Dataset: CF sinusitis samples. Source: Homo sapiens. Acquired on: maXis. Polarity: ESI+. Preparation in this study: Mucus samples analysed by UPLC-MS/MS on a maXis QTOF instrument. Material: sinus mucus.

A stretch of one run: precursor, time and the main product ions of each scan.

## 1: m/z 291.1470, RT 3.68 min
strong (>30%): 259.183 233.072 196.084 260.189 240.112 277.098 262.130 207.061 269.926 218.141 134.946 245.166
medium (5-30%): 251.084 201.083 244.930 153.059 224.897 284.137

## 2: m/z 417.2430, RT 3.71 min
strong (>30%): 177.109 133.086 221.139 283.182 369.882 124.093 339.936 166.089 155.097 280.896 341.251 210.109 337.865 359.886 368.422 389.841 175.096
medium (5-30%): 122.064

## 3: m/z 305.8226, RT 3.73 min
strong (>30%): 218.097 196.085 240.113 251.080 263.909 207.057 262.976 135.013 233.072 110.034 205.099 86.022 242.122 262.129 197.093 182.972
medium (5-30%): 150.988 174.074

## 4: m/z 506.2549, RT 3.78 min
strong (>30%): 480.245 472.258 503.262 166.089 503.766 155.071 177.081 120.048 195.062 481.245 133.089 177.113 504.265
medium (5-30%): 480.739 111.043 144.077 199.094 193.062

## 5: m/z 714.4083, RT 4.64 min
strong (>30%): 221.133 177.110 166.092 175.100 265.163 133.085 222.143 131.077 554.831 559.831 210.121 124.082 254.147 646.750 164.103 251.145 298.175 608.773

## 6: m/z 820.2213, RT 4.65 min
strong (>30%): 221.137 166.091 648.417 243.151 219.120 210.117 190.123 279.813 265.175 199.127 133.086 274.146 159.101 114.038 175.102 232.129 601.435 763.203

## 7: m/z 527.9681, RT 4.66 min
strong (>30%): 527.961 188.105 133.086 144.076 525.943 232.129 166.092 262.128 489.253 177.113
medium (5-30%): 439.914 466.260 275.313 168.110 525.468 250.804 305.153 155.100

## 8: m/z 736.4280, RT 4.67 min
strong (>30%): 133.087 232.132 221.140 280.279 208.126 188.103 177.116 243.164 168.113 199.127 725.079 267.898 321.195 688.819 598.281 611.748 618.406 644.036

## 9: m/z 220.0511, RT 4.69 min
strong (>30%): 152.956 181.988 176.980 133.018 116.935 165.995 197.924 160.926 200.046 142.959 176.931 190.901 118.953 134.106 140.964 147.002 161.012 100.930

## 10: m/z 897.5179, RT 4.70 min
strong (>30%): 177.116 279.853 159.106 199.121 221.143 450.787 789.621 787.804 254.144 219.123 768.248 134.092 309.189 124.080 834.384 836.737 120.086 209.115

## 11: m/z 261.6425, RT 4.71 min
strong (>30%): 236.948 143.999 221.928
medium (5-30%): 200.928 218.937 178.999 175.984 152.976 231.938 144.970 251.123 255.971 216.940 237.948 144.987 177.917 169.977 205.133

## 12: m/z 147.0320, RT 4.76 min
strong (>30%): 135.105 116.932 115.972 116.004 134.097 138.959 122.022 106.007 132.070 131.962 134.946
medium (5-30%): 143.879 124.015

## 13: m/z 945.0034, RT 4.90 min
strong (>30%): 166.089 944.998 848.597 277.815 229.791 270.896 117.087 133.089 110.069 155.065 316.861 558.315 175.082 786.643 460.225 265.168 771.655 233.136

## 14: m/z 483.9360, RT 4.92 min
strong (>30%): 144.078 177.113 483.939 481.931 482.271 203.106 102.068 384.871 398.852 416.373 124.079 236.730 309.164 445.235 146.095 145.080 323.156 435.878

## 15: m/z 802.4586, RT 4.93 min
strong (>30%): 177.113 166.090 188.102 102.067 133.085 210.118 565.292 307.833 656.683 221.147 221.797 232.135 183.848 276.147 292.848 646.082 275.145 690.758

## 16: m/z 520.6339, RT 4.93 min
strong (>30%): 144.078 221.136 133.088 124.081 146.095 210.120 498.494 177.114
medium (5-30%): 166.091 452.521 162.046 409.361 111.078 411.224 188.116 457.318 496.911 254.153

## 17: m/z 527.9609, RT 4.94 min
strong (>30%): 527.967 188.106 133.088 144.078 166.087 525.957 228.101 232.133 233.787 247.897 269.140 220.118 182.101 394.816 177.114 201.114 218.920 122.068

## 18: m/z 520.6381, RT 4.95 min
strong (>30%): 144.078 133.088 210.117 480.491 254.146 395.486 152.076 448.146 155.100 188.109 373.828 339.151 517.284 166.090 175.093 235.794 424.482 182.098

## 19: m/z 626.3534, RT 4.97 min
strong (>30%): 144.077 177.116 166.093 626.351 227.108 270.896 192.104 542.636 137.063 155.102 165.096 235.785 190.119 117.087 185.782 540.839 102.075 124.082

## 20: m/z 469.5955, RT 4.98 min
strong (>30%): 133.088 413.289 177.111 388.904 294.898 155.097 221.139 188.112 191.123 232.141 404.380 131.079 363.161 352.869 144.084 330.951 163.028 419.392

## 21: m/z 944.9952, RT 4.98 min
strong (>30%): 945.005 288.187 654.762 889.600 831.627 203.109 136.065 738.917 522.302 427.291 731.201 737.154 337.175 788.464 243.154 445.218 809.587 333.193

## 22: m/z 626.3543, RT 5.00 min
strong (>30%): 177.116 166.089 199.121 188.109 262.153 187.100 168.111 503.159 181.076 221.919 503.070 146.097 285.141 601.339 210.114 221.133 124.079 193.115

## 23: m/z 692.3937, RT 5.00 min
strong (>30%): 177.118 692.401 221.116 219.070 493.024 276.156 188.103 234.122 409.901 582.344 144.073 157.136 591.766 134.092 254.138 235.794 605.395 626.494

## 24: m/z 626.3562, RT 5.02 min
strong (>30%): 133.088 232.131 626.357 221.797 539.317 111.045 166.094 572.817 122.095 295.155 177.118 265.139 472.893 144.078 235.794 250.127 477.505 221.142

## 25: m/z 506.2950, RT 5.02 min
strong (>30%): 133.091 388.893 483.922 484.269 144.075 384.394 188.109 175.096 146.089 221.141 254.150 264.116 124.084 394.867 227.099 232.138 361.169 348.357

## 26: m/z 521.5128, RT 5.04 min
strong (>30%): 210.122 177.113 507.492 498.490 395.480 489.882 190.107 504.281 389.354 124.080 480.501 199.101 423.867 473.854 102.067 489.270 232.129 506.262

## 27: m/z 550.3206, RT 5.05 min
strong (>30%): 232.130 144.074 210.117 221.135 519.003 538.047 177.112 451.176 531.493 235.791 394.211 528.291 527.945 424.473 536.654 102.069 166.092 199.093

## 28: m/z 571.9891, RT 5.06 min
strong (>30%): 133.086 571.984 102.066 265.150 177.109 199.121 445.810 215.123 166.090 347.837 195.078 444.337 472.491 521.961 210.120 340.175 436.838 156.100

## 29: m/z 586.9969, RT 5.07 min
strong (>30%): 166.091 144.078 188.106 133.085 477.479 232.137 176.100 464.869 518.516 331.183
medium (5-30%): 210.112 146.094 563.925 261.143 493.254 177.114 463.870 190.123

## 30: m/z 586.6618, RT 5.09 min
strong (>30%): 166.091 210.114 124.082 522.825 196.086 221.120 159.106 133.087 270.890 584.984 188.101 222.147 397.212 241.778 243.148 146.093 491.139 145.083

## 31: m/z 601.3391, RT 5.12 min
strong (>30%): 188.107 133.090 166.093 146.096 124.086 144.070 557.300 235.794 177.114 254.140 411.902 221.143 147.094 564.360 528.803 405.701 178.116 323.152

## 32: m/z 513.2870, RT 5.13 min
strong (>30%): 144.077 133.087 221.146 177.110 493.545 405.373 511.615 166.091 302.154 471.242 420.354 131.062 298.167 484.795 210.117 255.115 255.138 389.456

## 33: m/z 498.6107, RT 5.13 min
strong (>30%): 166.089 498.608 133.087 144.078 496.598 190.121 177.112 138.074 102.067 124.080 408.995 450.288 446.243 360.844 400.885 232.131 399.878 131.077

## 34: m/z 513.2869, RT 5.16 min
strong (>30%): 453.228 133.085 144.079 232.129 471.235 404.872 513.286 389.888 227.108 507.894 305.164 392.344 430.832 454.236 474.574 158.963 394.836 376.290

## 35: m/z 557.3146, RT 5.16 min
strong (>30%): 124.081 177.114 144.077 513.615 221.146 557.311 166.091 146.108 411.874 422.851 210.117 258.141 466.819 192.104 425.832 507.992 188.105 548.269

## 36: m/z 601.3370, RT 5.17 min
strong (>30%): 144.076 177.118 117.090 207.784 146.091 221.116 581.811 441.827 102.067 133.086 166.095 593.855 124.080 219.120 523.567 197.191 457.471 168.106

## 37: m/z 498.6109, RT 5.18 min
strong (>30%): 232.123 124.082 133.088 221.140 144.078 102.067 166.090 384.152 236.129 362.915 188.106 210.116 414.175 496.592 334.891 393.994 265.142 437.900

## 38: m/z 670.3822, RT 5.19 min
strong (>30%): 670.380 177.112
medium (5-30%): 133.087 495.214 134.088 166.097 232.132 578.781 204.032 221.152 667.915 146.094 188.105 223.092 303.175 439.263 485.930 221.125

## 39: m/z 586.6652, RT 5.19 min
strong (>30%): 177.113 144.076 586.657 210.132 168.109 518.787 188.102 227.111 438.475 513.592 447.211 507.508 552.467 542.803
medium (5-30%): 155.097 327.139 197.079 458.446

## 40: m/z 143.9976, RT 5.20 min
strong (>30%): 116.933 124.972 104.006 138.955 88.952 117.059 133.982 134.942 97.959 106.964 122.934 103.955 105.982
medium (5-30%): 115.966

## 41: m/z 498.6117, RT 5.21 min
strong (>30%): 133.086 188.105 352.803 408.834 177.109 463.934 166.095 496.947 111.042 463.347 135.104 313.100 328.386 404.852 102.067 179.132 232.128 397.240

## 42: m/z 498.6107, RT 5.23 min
strong (>30%): 144.076 498.609 166.087 177.117 393.212 220.099 441.250 158.960 197.079 227.099 369.867 139.053 155.090 167.094 206.770 389.880 421.849 164.097

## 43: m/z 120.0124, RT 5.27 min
strong (>30%): 107.075 103.951 116.931

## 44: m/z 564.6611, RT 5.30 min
strong (>30%): 133.087 166.091 177.113 498.482 188.110 146.094 372.893 529.018 562.976 175.090 388.897 418.883 199.127 250.811 276.163 422.835 426.859 498.994

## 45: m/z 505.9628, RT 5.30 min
strong (>30%): 133.085 388.893 146.095 484.593 166.086 144.079 423.474 177.095 444.815 232.144 321.380 232.123 417.889 437.195 484.274 404.176 361.351 271.129

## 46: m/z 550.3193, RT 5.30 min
strong (>30%): 133.088 519.000 262.131 102.071 232.132 498.674 144.081 481.925 188.101 338.887 433.845 113.968 166.085 455.018 165.086 480.501 481.894 476.396

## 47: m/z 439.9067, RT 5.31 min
strong (>30%): 438.197 437.197 439.903 188.106 133.086 375.854 340.924 348.941
medium (5-30%): 146.103 335.401 295.873 324.904 277.109 311.187 337.270 411.688 214.018 314.146

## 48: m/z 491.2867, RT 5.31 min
strong (>30%): 133.087 144.078 188.847 489.357 301.099 469.247 124.084 460.212 134.094 318.898 321.855 418.858 441.735 435.849 447.236 188.100 166.095 324.915

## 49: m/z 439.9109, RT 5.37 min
strong (>30%): 177.116 218.099 437.904 363.237 328.047 333.410 347.878 331.212 340.395 357.867 391.190 318.863 372.843 267.927 406.869 293.362 396.843 291.025

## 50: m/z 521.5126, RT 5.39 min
strong (>30%): 232.135 210.120 188.105 331.182 144.083 401.005 177.114 195.770 456.805 206.776 241.135 113.061 451.500 301.908 424.472 442.476 404.199 166.090

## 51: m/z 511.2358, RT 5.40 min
strong (>30%): 511.236
medium (5-30%): 318.880 425.926 140.146 124.999 133.086 353.881 401.192 467.929 427.233 217.095 266.177 438.233 159.106 377.175 427.970 131.070 155.107

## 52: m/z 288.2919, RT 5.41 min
strong (>30%): 288.296 106.087 263.909
medium (5-30%): 114.068 158.923 244.273 183.117 252.920 162.937 228.065 263.935 128.916 105.072 221.925 231.977 172.075 181.950 222.907

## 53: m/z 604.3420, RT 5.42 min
strong (>30%): 604.348 133.086 486.835
medium (5-30%): 601.679 492.767 188.108 504.821 536.792 177.092 156.098 338.869 416.256 581.850 136.077 591.989 593.355 309.199 266.171

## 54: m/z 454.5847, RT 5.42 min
strong (>30%): 414.167 413.261 416.840 102.069 412.868 340.858 360.882 434.894 398.844 152.086 378.847 422.029 321.905 364.847 376.889 117.093 210.114 400.192

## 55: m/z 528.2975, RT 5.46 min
strong (>30%): 133.091 526.315 525.956 460.801 425.331 438.216 210.112 144.080 232.136 494.709 449.820 476.926 146.097 188.103 190.099 383.205 166.089 418.345

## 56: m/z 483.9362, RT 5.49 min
strong (>30%): 483.936 177.115 445.227 482.381 294.901 144.075 166.092 376.024 418.805 481.941 348.904 330.919 435.218 227.111 482.264
medium (5-30%): 388.901 232.129 312.871

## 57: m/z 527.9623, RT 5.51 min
strong (>30%): 133.084 239.054 102.067 124.088 177.116 191.768 155.097 475.910 232.125 506.280 506.831 188.107 427.809 438.216 144.081 168.102 166.090 254.144

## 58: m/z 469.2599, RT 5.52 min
strong (>30%): 469.263 146.098 133.088 210.112 439.893 111.074 273.135 378.858 391.328 144.075 371.871 387.871 373.858 272.892 467.249 155.100 328.386 355.297

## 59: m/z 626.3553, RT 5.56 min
strong (>30%): 626.348 177.113 237.892 206.776
medium (5-30%): 210.120 437.214 553.787 602.353 506.782 265.165 414.285 537.308 437.190 501.139 560.000 438.004 526.289 120.080

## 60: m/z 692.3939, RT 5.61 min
strong (>30%): 437.198 461.140 453.668 453.164 133.088 692.394 438.207 367.650 193.115 199.129 390.970 188.109 498.976 516.163 546.821 367.154 210.112 454.678
